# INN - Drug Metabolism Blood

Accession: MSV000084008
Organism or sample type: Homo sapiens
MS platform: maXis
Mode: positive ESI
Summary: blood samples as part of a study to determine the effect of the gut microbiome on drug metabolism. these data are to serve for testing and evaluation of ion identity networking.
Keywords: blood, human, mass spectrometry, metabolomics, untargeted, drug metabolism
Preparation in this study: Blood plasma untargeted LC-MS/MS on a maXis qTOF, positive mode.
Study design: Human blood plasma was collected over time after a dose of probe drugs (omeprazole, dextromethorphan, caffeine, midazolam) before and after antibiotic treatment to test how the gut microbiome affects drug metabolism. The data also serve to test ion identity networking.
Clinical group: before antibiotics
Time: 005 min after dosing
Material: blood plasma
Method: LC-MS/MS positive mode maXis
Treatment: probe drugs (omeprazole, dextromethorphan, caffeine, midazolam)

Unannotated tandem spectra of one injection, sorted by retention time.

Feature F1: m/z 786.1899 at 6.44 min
783.187 100
782.186 51
784.188 43
124.086 12
607.394 5
782.102 5
663.447 4
783.084 4
784.563 3
140.891 2
597.017 2
375.057 2
551.320 2
715.386 2
781.601 2
518.092 2
125.082 2
258.822 2
312.772 2
558.627 2
424.919 2
559.526 2
184.069 2
382.782 2
442.941 2
728.705 2
116.107 2
580.071 2
647.582 2
330.836 2
783.610 2
166.047 2
620.178 2
626.903 2
166.012 1
329.165 1

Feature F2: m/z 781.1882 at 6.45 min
781.189 100
373.096 7
355.066 7
447.116 6
372.108 5
371.098 3
356.074 3
281.062 3
364.176 3
159.078 3
446.133 3
337.167 2
626.511 2
341.023 2
747.210 2
223.062 2
297.079 2
124.085 2
586.279 2
737.942 2
412.808 2
266.999 2
298.106 2
360.851 2
762.514 2
299.055 2
777.595 2
551.350 2
99.058 2
116.106 2
302.046 2
251.124 2
300.054 2
489.433 2
531.253 2
713.332 2

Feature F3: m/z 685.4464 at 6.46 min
685.436 100
603.541 1
683.433 1
222.152 1
663.455 1
440.993 1
683.557 1
629.099 1

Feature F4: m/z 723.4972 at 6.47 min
685.436 100
686.441 31
663.453 29
664.453 10
551.327 9
607.391 8
687.453 7
608.392 5
665.450 3
190.898 3
552.319 3
162.906 2
83.024 2
216.918 2
665.391 2
503.032 2
591.394 2
686.351 2
384.146 2
439.189 2
170.115 2
221.086 2
440.192 2
552.670 2
688.995 2
389.795 2
506.141 2
308.826 1
486.815 1
443.173 1
243.111 1
514.020 1
516.869 1
664.245 1
253.100 1
552.359 1

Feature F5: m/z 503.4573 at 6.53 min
503.453 100
343.820 12
196.860 11
187.987 11
293.905 11
304.267 10
441.003 10
447.016 9
199.989 8
353.763 8
377.123 8
359.226 8
464.993 8
327.017 8
116.992 8
270.783 8
191.900 7
284.914 7
501.382 7
367.987 7
415.123 7
485.395 7
138.904 7
222.879 7
449.365 7
162.048 6
256.833 6
268.942 6
347.248 6
190.902 6
299.106 6
439.201 5
337.068 5
423.178 4
501.446 4
249.873 4

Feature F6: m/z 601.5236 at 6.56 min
601.528 100
321.236 19
599.455 18
311.023 17
487.697 15
85.067 15
299.305 15
190.896 14
599.522 13
486.692 11
214.984 10
466.022 10
334.846 10
561.992 10
432.892 10
465.016 10
484.718 10
299.124 9
386.997 9
558.495 9
277.920 8
391.196 8
365.961 8
544.215 8
212.991 8
295.160 8
377.908 7
409.226 7
182.966 7
153.050 7
258.821 7
310.328 7
563.115 7
464.422 6
516.879 6
599.323 6

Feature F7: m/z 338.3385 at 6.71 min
338.340 100
163.145 15
82.944 13
123.117 12
221.013 11
125.132 11
170.973 11
97.064 9
97.103 9
158.187 9
171.980 9
181.160 9
319.291 8
303.296 8
242.849 8
254.251 7
304.310 7
90.978 7
140.965 6

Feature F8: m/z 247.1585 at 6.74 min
124.086 100
80.948 20
125.095 14
189.116 8
79.047 7
165.114 6
236.892 6
121.968 5
163.962 5
203.910 4
201.984 4
206.097 4

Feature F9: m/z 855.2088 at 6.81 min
855.208 100
371.101 28
357.065 19
398.892 12
87.094 12
504.108 11
430.696 11
447.110 10
636.306 10
319.922 9
355.071 9
426.901 9
565.663 8
286.005 8
374.089 8
192.916 8
401.181 8
409.177 8
766.958 8
686.424 7
806.788 7
622.941 7
687.633 7
359.026 7
397.766 7
187.022 7
223.069 7
358.062 7
471.802 7
604.792 7
848.748 7
520.944 6
684.996 6
853.419 6
373.082 6
467.672 6

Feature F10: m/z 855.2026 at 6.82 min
855.207 100
357.065 14
356.069 11
223.063 7
298.085 7
266.999 6
224.064 5
446.111 5
371.100 4
372.091 4
447.113 4
492.657 4
361.048 4
326.995 3
681.225 3
469.659 3
391.950 3
619.518 3
405.930 3
206.959 3
578.692 3
550.618 3
417.872 3
512.725 3
304.019 3
610.343 3
776.051 3
355.031 3
355.902 3
358.071 3
417.222 3
499.671 3
615.331 3
743.224 3
266.019 2
280.798 2

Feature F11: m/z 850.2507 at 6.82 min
355.071 100
371.103 85
445.118 49
373.100 44
299.058 38
356.068 37
359.024 36
281.050 29
577.130 26
357.069 25
447.125 24
223.062 24
429.086 22
372.097 21
266.996 20
285.007 19
815.217 19
300.065 18
325.161 17
646.905 17
239.088 17
503.106 16
297.073 15
286.015 14
360.039 14
445.076 14
340.997 13
379.038 13
395.794 13
430.080 13
521.150 13
823.015 13
209.029 13
431.082 13
607.134 13
207.024 13

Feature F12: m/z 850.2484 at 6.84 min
355.070 100
356.071 60
299.060 51
341.012 48
371.101 44
429.086 41
445.116 29
300.061 26
446.117 22
372.104 22
430.092 20
285.012 19
359.033 18
281.049 18
223.065 16
373.096 15
297.085 15
268.996 14
374.095 13
224.061 13
349.791 12
360.041 11
266.998 11
240.089 11
311.187 11
621.378 11
361.030 10
415.044 10
208.024 10
357.061 10
577.128 10
267.930 10
416.030 10
431.086 10
595.090 10
765.396 10

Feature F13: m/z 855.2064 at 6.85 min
855.205 100
447.121 11
372.097 11
373.093 9
371.103 9
357.059 7
359.025 6
430.086 6
814.001 5
223.060 5
510.915 5
259.130 5
390.110 4
198.857 4
414.240 4
342.972 4
683.501 4
308.856 4
364.822 4
559.497 4
198.138 4
445.518 4
741.494 4
311.115 4
218.927 3
299.074 3
286.889 3
356.061 3
547.336 3
599.963 3
684.382 3
355.058 3
524.684 3
323.158 3
575.036 3
636.341 3

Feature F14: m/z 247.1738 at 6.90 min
124.087 100
148.084 12
125.085 11
187.993 11
189.110 10
166.115 6
90.977 5
189.047 4

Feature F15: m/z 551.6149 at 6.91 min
437.180 100
384.705 57
385.984 51
200.861 48
82.942 45
245.087 43
434.916 43
447.817 43
425.183 42
537.485 42
496.976 41
184.894 37
452.735 37
334.050 36
216.896 35
137.128 34
148.882 33
192.942 33
511.418 33
226.944 31
298.340 31
301.788 31
258.812 30
280.802 30
292.094 30
323.164 29
502.973 29
549.602 29
218.859 28
175.036 27
424.976 27
433.286 27
370.811 25
490.154 25
366.830 24
495.245 24

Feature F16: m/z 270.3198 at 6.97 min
270.316 100
80.948 10
157.973 5
227.067 3
186.219 3

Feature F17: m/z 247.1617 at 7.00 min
124.086 100
247.165 12
125.089 11
206.137 9
80.946 8
223.864 6
191.027 4
193.884 4
189.113 3
241.988 3
175.080 3
129.989 3
191.043 3
212.951 2

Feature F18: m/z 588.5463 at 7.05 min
256.821 100
588.552 86
216.923 74
322.125 64
585.520 52
424.940 48
242.847 46
532.422 46
419.109 44
439.985 44
299.136 41
458.978 37
345.896 36
239.851 34
529.033 34
279.813 33
426.744 33
254.984 32
585.294 31
196.859 30
283.093 30
304.985 30
473.292 30
387.237 29
416.921 29
322.810 28
318.915 27
438.186 27
107.962 26
220.913 26
254.824 26
80.948 23
250.898 23
371.162 23
386.983 22
291.865 21

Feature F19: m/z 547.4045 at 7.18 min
305.136 100
193.010 79
80.948 58
545.428 53
318.918 48
82.945 44
168.071 43
321.154 43
376.133 41
429.120 41
206.891 40
378.988 40
196.868 38
216.922 38
381.958 38
433.211 38
245.105 37
374.882 36
375.923 36
208.885 35
253.177 35
323.109 35
350.983 33
399.967 30
519.387 30
434.003 29
167.035 27
208.819 27
267.845 26
269.129 26
544.406 26
545.366 26
371.169 23
187.894 22
291.226 21
414.840 21

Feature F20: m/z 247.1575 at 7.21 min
124.085 100
125.088 12
206.134 5
99.900 4
191.072 4
191.178 4
80.927 4
230.139 3
80.949 3
223.865 3
189.111 3
235.897 2

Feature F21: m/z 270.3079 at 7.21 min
82.947 100
233.077 53
109.100 47
255.107 46
190.001 44
155.089 39
186.225 39
132.992 38
123.116 34
134.999 34
254.245 32
161.020 29
210.147 24

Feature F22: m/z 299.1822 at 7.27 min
299.183 100
90.978 15
211.097 12
182.986 11
249.987 10
256.133 9

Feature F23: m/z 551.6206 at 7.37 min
551.628 100
298.344 20
222.867 11
300.351 11
287.085 10
208.880 10
434.303 9
167.925 9
355.064 9
245.889 9
534.601 9
349.881 8
281.242 8
216.931 8
167.859 7
135.003 7
184.890 6
359.909 6
370.172 6
511.412 6
517.929 6
548.600 6
255.086 6
411.073 5
80.948 5
233.137 5
278.829 5
291.871 5
496.126 5
298.217 5
386.828 5

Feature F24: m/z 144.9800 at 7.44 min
121.965 100
144.983 16
131.961 11
116.971 10
133.957 5
132.960 5
117.981 4

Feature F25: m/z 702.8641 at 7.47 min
226.951 100
430.907 41
90.974 18
362.925 13
192.954 10
496.831 9
291.897 9
247.925 9
298.033 8
498.906 8
589.056 8
643.994 8
291.709 7
457.136 7
700.259 7
148.932 7
565.818 7
294.881 7
158.963 7
566.919 7
264.833 6
593.850 6
634.796 6
668.874 6
216.924 6
566.892 6
420.885 5
450.899 5
383.007 5
530.885 4
263.905 4
359.879 4
432.822 4
510.717 4
567.946 4
437.882 4

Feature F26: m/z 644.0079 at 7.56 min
644.016 100
303.810 13
513.190 11
214.916 10
114.919 10
276.932 10
544.266 10
214.836 9
533.778 9
153.989 8
527.686 8
144.994 8
235.201 8
262.823 7
314.829 7
355.805 7
393.798 7
415.052 7
426.719 7
183.039 6
456.873 6
531.774 6
553.676 6
156.887 6
191.093 6
259.045 6
601.709 6
603.686 6
240.841 5
591.270 5
427.523 4
553.816 4
564.731 4
342.821 4

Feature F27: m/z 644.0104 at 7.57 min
644.010 100
216.909 23
230.886 16
572.343 10
280.827 10
227.126 8
391.861 8
592.926 7
214.911 7
401.699 7
580.187 7
519.711 6
328.854 6
381.803 6
397.767 6
540.244 5

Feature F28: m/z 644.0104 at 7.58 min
644.011 100
318.869 7
391.785 6
606.753 5
127.883 5
340.938 5
498.996 4
600.729 4
369.298 4
578.094 4
273.952 4
618.677 4
492.793 3
564.716 3
291.882 3
467.821 3
591.901 3
381.847 3
284.878 3
373.876 3
